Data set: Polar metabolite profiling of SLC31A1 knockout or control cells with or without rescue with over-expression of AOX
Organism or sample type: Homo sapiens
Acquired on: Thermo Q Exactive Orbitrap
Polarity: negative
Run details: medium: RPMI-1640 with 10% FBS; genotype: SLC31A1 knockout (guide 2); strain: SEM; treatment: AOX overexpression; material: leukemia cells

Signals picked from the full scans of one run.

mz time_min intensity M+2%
146.025 8.56 1.0e5 -
297.048 8.56 7.6e4 -
438.094 8.56 7.3e4 -
381.085 8.58 1.6e5 -
460.078 8.58 1.5e5 -
229.083 8.58 7.3e4 -
439.149 8.59 5.3e5 3
383.047 8.59 5.0e5 -
76.970 8.59 3.7e5 -
419.064 8.59 2.7e5 -
439.091 8.59 2.3e5 -
166.015 8.59 2.0e5 -
148.033 8.59 1.8e5 -
383.986 8.59 1.4e5 -
143.072 8.59 1.4e5 -
448.123 8.59 1.3e5 -
371.047 8.59 1.2e5 -
418.068 8.59 9.8e4 -
469.102 8.59 6.9e4 -
422.144 8.61 1.4e5 -
165.052 8.61 2.9e5 -
200.998 8.61 2.6e5 -
136.040 8.61 2.5e5 -
292.073 8.61 2.2e5 -
172.025 8.61 1.9e5 -
207.051 8.61 1.9e5 -
401.057 8.61 1.9e5 -
199.991 8.61 1.8e5 -
102.028 8.61 1.5e5 -
111.020 8.61 1.5e5 -
163.061 8.61 1.3e5 -
237.125 8.61 1.3e5 -
162.041 8.61 1.2e5 -
205.035 8.61 1.2e5 -
381.031 8.61 1.2e5 -
150.002 8.61 1.1e5 -
248.050 8.61 9.3e4 -
165.997 8.61 8.9e4 -
238.065 8.61 8.7e4 -
389.053 8.61 8.3e4 -
428.096 8.61 7.9e4 -
354.996 8.61 7.6e4 -
225.041 8.61 7.6e4 -
609.115 8.61 7.2e4 -
461.075 8.63 6.3e5 -
664.120 8.63 5.6e5 -
242.080 8.63 2.9e5 -
171.007 8.64 8.1e5 -
318.097 8.64 5.5e5 -
95.980 8.64 3.1e5 -
256.096 8.64 2.9e5 -
351.093 8.64 2.6e5 -
137.036 8.64 1.4e5 -
100.012 8.64 1.2e5 -
125.007 8.64 1.2e5 -
365.072 8.64 1.2e5 -
171.067 8.64 1.2e5 -
123.056 8.64 1.2e5 -
294.070 8.64 1.2e5 -
408.060 8.64 9.7e4 -
159.066 8.64 7.4e4 -
344.047 8.64 7.0e4 -
192.023 8.66 9.9e5 -
319.048 8.66 7.6e5 -
363.057 8.66 5.6e5 -
88.988 8.66 4.6e5 -
223.046 8.66 3.3e5 -
92.048 8.66 2.8e5 -
93.034 8.66 2.0e5 -
462.079 8.66 1.8e5 -
318.052 8.66 1.7e5 -
369.003 8.66 1.6e5 -
263.002 8.66 1.5e5 -
278.999 8.66 1.2e5 -
121.041 8.66 1.2e5 -
371.084 8.66 1.1e5 -
465.069 8.66 1.1e5 -
407.064 8.66 9.9e4 -
284.268 8.66 9.1e4 -
393.069 8.66 9.1e4 -
233.155 8.66 8.3e4 -
331.556 8.66 8.1e4 -
230.987 8.66 8.1e4 -
409.009 8.66 7.9e4 -
362.041 8.66 7.6e4 -
269.030 8.66 7.2e4 -
583.117 8.66 6.9e4 -
348.063 8.68 7.4e5 -
421.062 8.68 2.5e5 -
437.078 8.68 7.2e4 -
157.123 8.69 4.7e5 -
263.041 8.69 3.0e5 -
389.034 8.69 1.8e5 -
495.109 8.69 1.5e5 -
413.094 8.69 1.5e5 -
607.939 8.69 1.1e5 -
609.167 8.69 1.1e5 -
448.079 8.70 8.0e4 -
375.038 8.71 1.5e6 -
86.000 8.71 8.5e5 -
